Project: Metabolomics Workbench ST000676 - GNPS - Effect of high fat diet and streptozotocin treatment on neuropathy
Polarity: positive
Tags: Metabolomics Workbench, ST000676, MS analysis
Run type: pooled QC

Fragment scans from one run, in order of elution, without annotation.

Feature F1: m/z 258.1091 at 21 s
m/z          I
60.083       3
86.095       6
95.086       1
98.984       3
104.105      26
105.066      1
121.063      2
124.998      17
131.082      1
132.079      1
147.111      1
163.074      1
163.112      1
166.046      1
166.059      4
167.075      1
173.129      2
174.125      1
177.085      1
181.082      1
182.085      1
182.100      1
184.074      9
196.070      1
212.077      2
214.108      1
223.094      3
223.128      1
223.139      1
240.103      3
240.196      1
241.102      3
241.205      3
258.106      100

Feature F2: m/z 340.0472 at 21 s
m/z          I
71.038       9
73.035       5
88.064       11
90.061       4
105.091      4
107.085      1
124.036      2
126.036      4
131.070      1
141.068      2
143.062      3
157.121      4
177.043      39
179.039      100
181.036      36
194.068      3
196.066      4
230.048      2
232.041      7
234.039      6
249.076      1
280.099      1
285.044      9
287.043      17
305.119      2
305.146      3
305.183      1
323.204      3
338.056      4
340.044      6

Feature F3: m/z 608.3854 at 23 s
m/z          I
112.894      27
114.893      16
166.951      9
182.058      12
218.941      6
254.852      9
268.831      6
270.826      8
272.828      9
278.897      6
280.096      8
294.872      12
300.945      6
318.720      7
328.784      7
330.954      7
336.688      6
362.990      7
370.781      7
412.777      6
444.101      10
450.789      6
468.748      6
476.653      9
507.092      6
508.756      6
510.269      8
510.761      17
510.932      10
526.234      12
526.919      6
548.081      13
548.130      6
591.363      13
608.386      100

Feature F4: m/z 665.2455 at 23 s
m/z          I
112.896      51
114.893      33
136.939      48
138.937      30
218.944      41
220.939      27
260.929      27
262.926      28
268.833      27
276.901      40
278.899      58
284.977      26
292.880      50
294.871      53
300.944      51
302.945      47
316.917      29
318.910      30
320.913      29
332.890      28
418.856      30
426.765      31
466.957      40
468.784      25
482.922      29
500.686      29
500.863      100
508.764      26
564.915      37
564.952      28
566.927      87
582.870      36
582.921      26
604.960      34
605.208      30
605.239      26

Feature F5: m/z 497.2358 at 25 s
m/z          I
136.940      100
202.968      1
218.943      79
234.917      58
300.946      37
315.918      1
316.920      95
317.927      1
332.895      26
398.924      39
414.896      12
497.235      82

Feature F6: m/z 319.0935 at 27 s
m/z          I
94.930       3
120.964      1
122.923      2
136.939      53
138.938      83
218.944      24
220.904      3
220.942      45
233.033      1
234.920      5
236.915      30
274.910      5
319.096      100

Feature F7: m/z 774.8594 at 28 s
m/z          I
136.941      8
176.869      6
218.945      15
234.917      10
283.050      5
292.876      4
300.944      12
316.922      43
332.897      14
383.004      7
398.923      16
414.896      15
414.930      3
425.133      5
438.982      5
478.984      4
480.925      14
481.005      7
481.033      3
496.897      43
512.886      9
578.900      34
594.877      48
610.842      4
676.786      6
676.812      3
676.861      12
676.885      18
676.934      4
714.752      6
714.811      4
714.856      5
730.772      4
744.797      3
744.831      3
774.864      100

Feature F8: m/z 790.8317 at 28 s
m/z          I
136.938      7
176.873      5
218.941      8
234.918      16
316.920      27
332.897      21
387.170      4
398.908      6
398.929      6
414.902      21
414.938      5
425.135      14
496.888      13
496.912      18
512.871      33
594.811      5
594.881      39
594.926      8
605.534      13
605.558      18
610.797      12
610.860      46
626.831      4
632.872      6
692.768      14
692.828      9
692.851      14
692.884      10
692.915      9
693.058      6
728.949      6
730.695      6
730.800      4
730.881      6
760.751      5
790.842      100

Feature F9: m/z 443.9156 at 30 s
m/z          I
112.897      1
136.942      5
137.978      1
165.964      2
279.071      2
293.974      3
345.981      1
346.029      1
360.964      2
361.972      8
383.977      45
405.949      4
407.948      2
409.195      2
443.917      100

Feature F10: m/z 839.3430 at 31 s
m/z          I
425.136      58
453.167      100
839.341      13

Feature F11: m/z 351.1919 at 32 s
m/z          I
104.989      1
112.895      1
133.106      1
136.938      4
189.081      1
193.146      1
197.074      1
224.124      2
253.119      2
253.181      1
263.026      1
269.002      1
269.042      1
269.070      5
269.105      2
269.169      1
283.050      3
291.073      2
291.130      1
298.189      2
333.054      3
333.196      2
333.206      2
333.271      1
334.200      2
351.193      100

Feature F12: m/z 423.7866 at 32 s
m/z          I
161.131      34
221.164      60
266.108      88
346.039      100
347.020      75

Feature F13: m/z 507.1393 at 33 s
m/z          I
409.167      3
425.137      100
507.142      10

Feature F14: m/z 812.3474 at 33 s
m/z          I
425.138      100
426.140      99
453.164      2
454.170      2

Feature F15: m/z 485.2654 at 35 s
m/z          I
71.061       26
89.061       2
120.965      1
123.119      1
124.988      3
185.009      1
245.056      1
263.041      1
282.210      2
283.169      4
284.183      7
284.205      1
414.307      1
425.065      1
425.123      10
425.141      2
425.161      2
432.300      1
432.339      1
450.310      1
450.337      5
467.338      1
468.358      2
468.372      3
485.266      100

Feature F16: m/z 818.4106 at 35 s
m/z          I
105.069      1
119.085      10
135.080      2
267.122      2
281.139      5
295.118      2
387.181      28
397.200      1
404.208      19
415.212      100
432.239      57
818.416      36

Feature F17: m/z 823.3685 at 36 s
m/z          I
409.161      29
435.801      1
437.194      100
453.166      4
823.370      43

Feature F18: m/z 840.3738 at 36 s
m/z          I
425.137      29
426.140      27
453.168      94
454.172      100

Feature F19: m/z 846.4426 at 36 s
m/z          I
119.085      11
135.079      4
281.138      10
295.117      3
397.200      3
413.894      1
415.210      100
432.238      47
846.444      18

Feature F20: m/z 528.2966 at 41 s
m/z          I
89.059       2
112.895      2
113.108      1
114.065      2
114.088      2
114.100      2
119.085      36
133.083      3
135.079      11
173.974      1
177.110      2
195.122      2
199.987      2
239.152      1
248.021      3
260.008      3
262.040      1
281.137      6
283.170      2
295.116      1
304.049      2
327.201      11
334.055      3
394.088      2
413.900      2
415.212      100
453.175      1
454.173      17
457.364      2
468.133      12
475.338      1
475.377      2
493.365      5
493.386      3
511.384      9
528.299      46

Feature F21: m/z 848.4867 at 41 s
m/z          I
119.085      14
120.088      6
135.080      4
136.083      1
281.139      6
282.142      5
283.143      2
295.118      2
296.120      1
397.200      1
398.205      1
415.212      71
416.216      100
417.219      67
432.239      39
433.243      55
434.246      39

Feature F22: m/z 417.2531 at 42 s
m/z          I
91.055       2
92.058       1
107.086      3
108.089      1
117.069      2
118.073      1
119.086      100
120.089      66
121.093      18
129.054      1
133.065      2
134.068      2
135.080      12
136.084      7
137.087      3
281.135      1
282.142      3
283.144      4
296.121      1
297.123      2
399.210      3

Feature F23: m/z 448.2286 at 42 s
m/z          I
105.071      2
119.086      2
129.055      3
133.065      84
135.079      1
147.065      3
151.075      4
279.123      25
297.134      100
332.131      1
388.191      1
392.112      2
413.198      3
413.307      2
429.841      2
431.207      74
431.314      7

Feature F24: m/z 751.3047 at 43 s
m/z          I
337.105      13
437.193      100
453.168      4
751.308      18

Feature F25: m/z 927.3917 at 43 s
m/z          I
437.191      2
453.163      16
454.171      2
455.168      3
511.132      2
512.131      2
513.124      8
513.180      100
867.360      38
927.383      70

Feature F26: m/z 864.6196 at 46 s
m/z          I
119.084      16
281.141      6
331.124      5
415.214      97
416.217      28
417.227      26
430.235      7
431.206      18
431.235      5
431.252      5
432.207      14
432.232      21
432.258      5
433.211      14
433.231      15
437.188      22
438.201      22
449.209      6
449.236      17
449.260      5
449.309      18
450.165      20
450.218      38
450.237      8
450.259      9
450.282      12
450.330      15
451.145      13
451.212      6
451.223      5
453.170      84
454.164      24
847.343      8
847.506      5
847.541      7
864.609      100

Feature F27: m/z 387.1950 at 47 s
m/z          I
83.049       2
105.071      1
175.015      34
227.046      3
231.077      6
275.069      10
313.121      3
314.124      10
331.132      95
370.184      17
387.194      100

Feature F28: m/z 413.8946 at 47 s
m/z          I
91.057       5
101.027      2
107.089      9
119.086      72
133.065      27
134.066      9
135.079      21
157.096      1
199.112      9
207.097      2
247.135      5
263.129      29
263.142      6
279.125      13
280.126      15
369.183      6
396.197      4
397.203      100
397.233      4

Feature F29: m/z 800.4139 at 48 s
m/z          I
119.085      8
135.081      3
281.138      8
295.116      1
313.118      9
351.195      1
369.184      54
385.967      3
386.212      35
415.212      100
432.242      28
453.159      1
454.177      1
783.401      2
800.420      32

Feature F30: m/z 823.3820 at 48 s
m/z          I
409.173      19
437.194      100
453.169      3
454.172      2
455.167      3
823.383      64

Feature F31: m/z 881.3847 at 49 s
m/z          I
453.167      20
467.184      100
881.384      31

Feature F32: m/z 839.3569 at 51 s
m/z          I
423.160      2
424.158      3
425.145      57
425.232      2
453.168      100
454.172      5
455.169      8
839.357      43

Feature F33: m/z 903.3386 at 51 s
m/z          I
319.090      1
412.187      1
437.198      3
453.163      16
454.170      1
454.236      1
487.341      1
488.266      1
489.136      34
489.234      1
489.283      2
489.356      8
535.170      1
843.310      1
843.383      1
867.367      29
900.457      1
903.333      100

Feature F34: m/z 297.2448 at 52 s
m/z          I
57.074       4
79.055       3
81.068       7
83.084       2
95.082       3
95.089       3
109.102      6
121.030      4
121.098      2
123.119      3
133.064      6
135.118      7
149.023      98
149.130      4
150.026      100
151.109      2
153.126      4
166.007      3
167.105      3
181.166      5
183.133      5
191.177      5
205.083      11
205.099      7
206.088      25
209.184      6
233.228      2
251.238      2
261.230      6
265.125      2
279.164      9
279.200      3
279.231      54
280.164      54
281.053      12
297.245      73

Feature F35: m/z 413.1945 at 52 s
m/z          I
69.034       2
81.037       1
83.050       1
102.127      1
105.071      3
107.087      1
111.041      4
115.075      8
119.086      8
129.054      6
133.064      100
135.079      4
135.090      1
151.071      2
173.097      2
199.117      4
245.115      5
261.107      3
263.125      28
279.124      88
349.329      1
395.185      7
395.205      2
395.291      2
396.296      1

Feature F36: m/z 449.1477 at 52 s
m/z          I
135.076      1
147.118      2
151.027      2
163.010      2
163.149      2
175.006      1
175.017      1
260.981      5
261.001      4
337.023      52
389.338      3
391.179      5
393.087      100
413.338      7
413.354      7
431.346      8
431.366      9
432.213      2
449.145      97

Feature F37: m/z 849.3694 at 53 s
m/z          I
119.086      1
415.211      5
416.216      11
417.218      10
418.222      4
433.240      3
434.241      2
435.159      100
435.248      2
437.192      25
453.168      11
849.372      36

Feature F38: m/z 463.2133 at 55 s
m/z          I
59.061       13
119.086      5
120.094      3
121.094      1
135.088      1
137.086      2
238.939      2
319.224      4
365.135      11
381.110      17
381.129      7
381.252      2
403.144      4
403.188      2
403.208      2
417.216      5
418.215      3
418.231      2
422.171      4
422.196      2
427.305      2
427.331      1
445.340      5
446.128      3
446.228      3
463.215      100

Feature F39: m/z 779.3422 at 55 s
m/z          I
365.136      77
381.105      1
435.156      1
436.161      1
437.194      100
453.165      2
779.346      38

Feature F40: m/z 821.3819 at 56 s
m/z          I
407.127      3
407.183      72
423.160      2
437.195      100
453.168      22
479.242      4
821.385      62
